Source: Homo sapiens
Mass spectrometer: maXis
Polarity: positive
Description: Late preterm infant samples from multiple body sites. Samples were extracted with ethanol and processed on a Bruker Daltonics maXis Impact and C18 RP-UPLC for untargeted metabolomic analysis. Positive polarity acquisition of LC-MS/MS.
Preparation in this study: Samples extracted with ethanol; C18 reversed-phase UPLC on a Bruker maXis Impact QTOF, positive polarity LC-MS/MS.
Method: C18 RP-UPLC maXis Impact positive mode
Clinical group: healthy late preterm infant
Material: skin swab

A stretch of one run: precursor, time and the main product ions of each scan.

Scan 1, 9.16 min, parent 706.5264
87.046 26
99.084 13
101.100 10
108.089 45
115.078 16
117.094 45
157.125 22
175.136 34
233.176 26
365.144 100
366.150 21
367.145 8
385.338 9
577.268 10
651.347 22
702.967 30
703.471 32
703.539 23
703.645 18
703.971 12
704.487 8
704.536 10
704.645 6

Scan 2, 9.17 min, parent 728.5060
117.088 1
175.138 1
313.203 1
389.254 1
447.303 2
505.336 2
563.388 1
621.429 2
679.466 1
680.462 1
724.982 3
725.409 1
725.484 3
725.983 1
726.520 1
728.507 100

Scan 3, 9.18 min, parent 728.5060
81.035 1
117.093 2
157.110 1
175.137 1
186.127 1
215.149 1
331.224 1
389.257 1
447.299 1
505.345 1
563.389 1
621.422 1
679.481 1
724.981 2
725.407 1
725.487 2
725.985 1
726.563 1
726.994 1
728.507 100

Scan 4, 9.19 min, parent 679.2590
100.110 2
337.110 50
338.116 10
339.120 2
364.368 3
365.142 100
365.366 3
366.145 22
367.142 3
381.345 2
381.390 19
382.391 3
645.635 18
646.642 7
661.630 4
677.412 2
677.474 8

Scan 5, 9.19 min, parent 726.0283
117.093 22
157.108 16
175.137 25
186.128 14
215.157 11
233.184 17
291.230 9
313.208 15
331.217 10
337.108 12
389.254 27
447.296 22
505.346 25
506.361 9
563.391 17
621.430 9
667.344 16
668.341 10
679.466 9
723.334 11
723.401 100
723.608 15
724.404 56
724.477 50

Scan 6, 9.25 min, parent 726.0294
115.077 21
117.094 20
175.133 30
186.124 14
233.184 27
255.169 19
337.109 37
389.255 23
447.299 28
505.342 25
563.380 25
621.437 22
667.344 14
679.470 21
723.402 100
723.505 19
723.613 25
724.413 44

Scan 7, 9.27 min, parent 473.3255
249.073 14
305.135 44
306.140 10
307.114 3
361.131 2
361.198 100
362.201 26
363.180 5
417.262 18
418.268 7

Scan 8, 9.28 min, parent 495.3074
209.122 5
353.266 4
495.308 100

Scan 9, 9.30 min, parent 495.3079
492.560 17
493.386 15
495.306 100

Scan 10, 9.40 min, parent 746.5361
99.083 12
115.078 44
117.093 94
157.107 35
157.123 27
175.136 45
186.129 35
215.151 13
233.178 43
255.161 12
313.207 28
331.218 24
371.247 24
389.255 93
390.258 17
429.291 13
445.285 20
447.300 93
448.307 27
487.332 14
503.326 18
505.341 100
506.345 19
561.373 21
563.381 83
564.393 23
603.417 13
619.412 16
621.426 60
622.425 23
677.456 12
679.461 49
680.470 21
735.498 14
737.510 56
738.511 21

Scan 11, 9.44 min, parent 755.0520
115.079 36
117.094 42
157.104 45
175.137 45
186.129 62
313.205 36
337.112 66
387.235 29
389.257 61
445.235 33
447.299 76
448.300 35
505.345 100
506.360 24
563.379 41
621.430 76
679.477 61
680.483 23
737.512 28
751.518 38
752.529 36
753.506 23

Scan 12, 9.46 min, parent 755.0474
115.076 38
117.093 37
175.134 81
389.255 100
447.296 55
505.340 62
563.383 81
621.424 38
679.467 64
737.514 48
751.523 46
752.526 50

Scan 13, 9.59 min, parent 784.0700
108.089 26
115.075 28
117.093 71
157.108 35
175.137 67
186.125 55
215.145 22
233.174 45
291.220 18
313.199 29
331.214 27
337.113 36
371.245 31
389.255 52
390.255 20
445.236 19
447.299 80
448.300 32
505.344 100
563.384 67
564.385 18
619.413 18
621.425 79
622.423 31
677.456 20
679.475 45
680.467 46
737.506 37
738.520 20
781.607 21

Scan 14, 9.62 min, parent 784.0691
99.081 19
115.078 49
117.094 61
157.120 32
175.136 67
186.125 55
233.178 44
244.163 18
291.221 21
389.259 71
390.264 18
447.297 66
448.297 18
503.324 22
505.343 50
561.371 17
563.383 100
621.427 62
622.429 31
679.471 86
737.508 28
738.520 32

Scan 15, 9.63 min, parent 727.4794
704.468 5
704.983 4
727.480 100

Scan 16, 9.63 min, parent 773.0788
81.032 10
99.082 24
115.078 52
117.093 86
157.106 36
157.124 32
175.135 46
186.128 24
233.177 42
313.206 32
331.216 44
371.250 20
387.236 20
389.257 81
390.259 23
429.285 14
445.287 19
447.299 100
448.301 19
503.324 21
505.341 73
506.346 19
561.368 29
563.379 57
564.384 14
619.412 23
620.415 10
621.426 64
622.428 31
677.457 14
679.467 52
680.469 20
735.495 13
737.508 41
738.510 15
771.524 36

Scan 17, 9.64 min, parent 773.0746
115.077 58
117.093 69
157.105 22
157.127 31
175.136 73
185.118 14
186.127 41
215.156 20
233.178 37
255.164 11
313.201 30
329.197 14
331.214 25
387.245 43
389.256 78
390.262 14
429.287 11
445.285 42
447.299 100
448.301 32
503.326 26
505.340 100
506.348 19
561.364 32
563.382 70
564.390 26
619.406 22
621.425 68
622.424 22
677.459 22
679.465 67
680.467 18
735.494 16
737.513 52
738.508 11
771.521 82

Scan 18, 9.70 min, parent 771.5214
99.083 5
115.078 14
117.092 11
157.103 6
175.136 11
186.130 8
337.108 5
387.239 4
389.259 15
445.278 6
447.301 16
503.324 6
505.338 14
561.366 4
563.379 12
564.390 7
619.413 6
621.427 9
679.467 14
680.466 5
737.508 8
738.517 6
748.512 5
771.527 100

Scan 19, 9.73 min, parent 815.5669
117.094 3
186.124 2
331.212 1
337.111 2
389.259 2
447.292 2
505.345 2
563.392 2
621.426 2
679.476 2
680.473 1
737.504 1
815.567 100

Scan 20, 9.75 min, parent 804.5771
99.082 18
115.076 27
117.093 57
137.110 11
157.107 25
157.125 38
175.136 55
186.127 55
215.149 14
233.179 60
244.170 10
313.207 19
331.213 24
371.244 13
387.239 11
389.255 65
390.261 13
445.284 16
447.299 100
448.299 15
503.321 12
505.339 64
506.341 25
561.366 14
563.384 76
564.386 23
619.406 10
621.427 66
622.429 24
677.445 14
679.467 54
680.473 24
737.504 39
738.509 20
795.547 26
796.549 12

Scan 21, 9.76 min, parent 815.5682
81.032 1
117.094 2
157.108 1
157.126 1
175.136 1
186.124 2
215.148 1
313.208 1
337.107 1
371.247 1
389.248 1
390.273 1
447.296 2
448.298 1
505.338 1
563.382 2
564.392 1
621.427 2
622.436 1
679.465 2
680.477 1
737.490 1
738.519 1
795.562 1
815.568 100

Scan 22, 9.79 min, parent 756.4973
337.106 3
445.238 4
591.359 3
733.996 4
756.498 100

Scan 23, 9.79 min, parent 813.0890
99.081 26
115.076 30
117.094 56
157.106 18
157.128 16
175.136 36
186.127 43
215.151 26
233.176 31
244.169 25
273.191 19
313.203 22
314.211 16
337.106 44
389.254 82
390.253 18
445.290 18
447.297 37
448.300 28
505.346 100
563.378 43
564.390 17
621.422 61
622.429 21
677.460 20
679.465 36
737.515 23
738.507 21
795.554 19

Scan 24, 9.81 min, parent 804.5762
81.033 14
99.082 16
115.077 43
117.093 85
157.104 35
157.126 34
175.136 86
186.127 41
233.176 34
291.224 14
313.202 24
331.214 27
371.247 16
387.243 19
389.255 70
390.261 19
445.282 24
447.296 100
448.302 27
503.324 20
505.340 85
506.348 24
561.370 21
563.385 67
564.389 21
619.410 20
621.424 72
622.429 22
679.465 63
680.470 23
737.509 51
738.518 26
795.547 42
796.556 14
801.044 20
801.548 13

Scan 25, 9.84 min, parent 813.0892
99.083 22
115.078 25
117.094 53
157.107 27
175.133 38
185.119 21
186.127 62
337.109 68
371.252 40
389.256 52
438.291 27
447.289 50
496.337 42
505.343 100
554.389 27
563.381 64
621.424 52
679.465 55
737.511 38
738.512 33
796.560 37

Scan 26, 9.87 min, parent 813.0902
117.093 36
157.104 29
175.138 27
186.127 31
337.110 100
389.258 25
447.297 36
496.336 28
505.341 53
563.382 61
621.425 47
622.436 33
679.465 38
737.501 25
795.552 31
796.549 26

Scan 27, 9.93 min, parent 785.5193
337.104 8
359.213 4
417.255 5
649.416 4
762.518 6
785.519 100

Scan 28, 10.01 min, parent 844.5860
99.084 1
157.108 2
175.136 1
186.126 1
233.177 1
337.108 1
389.252 1
447.295 2
487.334 1
505.342 2
563.381 2
564.386 1
621.425 2
622.444 1
679.463 2
680.466 1
737.510 2
738.516 1
795.550 1
842.593 1
844.588 100

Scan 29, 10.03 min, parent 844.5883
115.077 1
117.096 2
157.109 2
175.133 1
186.127 2
302.213 1
331.229 1
389.258 2
445.273 1
447.303 2
505.342 2
561.367 1
563.387 2
621.426 1
679.466 2
680.466 2
737.499 2
795.550 1
844.587 100

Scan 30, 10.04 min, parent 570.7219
174.076 4
175.136 4
183.077 4
203.097 6
232.116 10
247.050 6
249.063 5
337.101 4
505.343 4
570.721 100

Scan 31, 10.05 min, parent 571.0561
174.073 7
175.074 4
232.120 5
247.053 4
249.069 5
505.344 7
571.056 100

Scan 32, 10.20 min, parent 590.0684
117.094 3
155.080 2
174.074 4
175.069 2
203.096 3
232.117 3
249.068 2
251.068 2
380.242 2
590.069 100

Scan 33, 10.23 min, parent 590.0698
117.091 2
155.080 2
174.072 4
175.073 1
203.096 3
204.098 1
232.118 5
233.118 2
247.050 2
249.063 2
251.060 1
261.137 2
299.166 1
307.111 2
365.145 2
447.307 2
467.317 2
505.334 2
563.369 2
590.068 100

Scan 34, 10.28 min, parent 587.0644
87.047 35
99.084 23
117.094 56
174.071 42
203.097 47
232.115 42
322.208 24
447.300 41
505.334 21
558.021 100

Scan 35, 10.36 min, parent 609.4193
174.074 3
203.093 3
204.090 3
232.117 5
247.049 2
438.796 3
447.299 4
505.338 3
563.385 2
609.416 100

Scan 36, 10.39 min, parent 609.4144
157.125 1
174.075 3
175.073 4
203.096 2
232.121 2
233.121 2
249.066 3
365.142 1
389.256 2
438.293 1
438.791 2
448.301 1
467.314 2
505.338 2
525.359 1
563.379 4
609.416 100

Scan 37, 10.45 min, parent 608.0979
154.056 32
155.081 87
157.114 39
174.075 99
175.135 34
203.095 100
204.092 58
232.116 96
233.179 28
249.068 33
261.111 30
261.138 43
262.136 42
290.170 33
313.204 50
328.688 27
351.229 32
380.247 65
389.254 55
409.279 50
409.775 36
438.293 35
447.296 67
467.813 29
505.335 44
563.379 53
564.385 30

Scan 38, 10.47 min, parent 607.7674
99.086 46
117.097 36
155.082 59
156.085 48
174.071 94
175.071 41
203.095 81
232.115 85
249.066 29
261.137 100
313.202 76
351.224 29
380.235 30
389.254 65
409.773 29
438.292 32
447.296 37
467.313 30
483.234 33
496.334 35
505.337 62
563.380 59
605.421 29

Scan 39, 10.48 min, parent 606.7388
108.089 25
117.094 31
156.080 31
157.124 26
174.074 91
175.133 38
203.094 100
232.118 63
233.117 44
249.068 41
251.068 28
261.110 26
261.139 39
313.196 36
365.150 27
380.251 38
389.250 29
409.271 25
429.293 26
438.792 26
447.292 71
481.227 24
505.336 43
563.375 33
564.394 36

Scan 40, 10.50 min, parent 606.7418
117.092 94
155.079 93
157.104 52
175.073 53
175.132 54
203.094 88
232.117 100
233.111 78
249.070 67
261.140 42
365.144 70
389.255 53
409.269 91
429.291 42
438.295 55
447.291 89
467.815 61
496.840 57
505.341 68
563.379 48
597.319 46
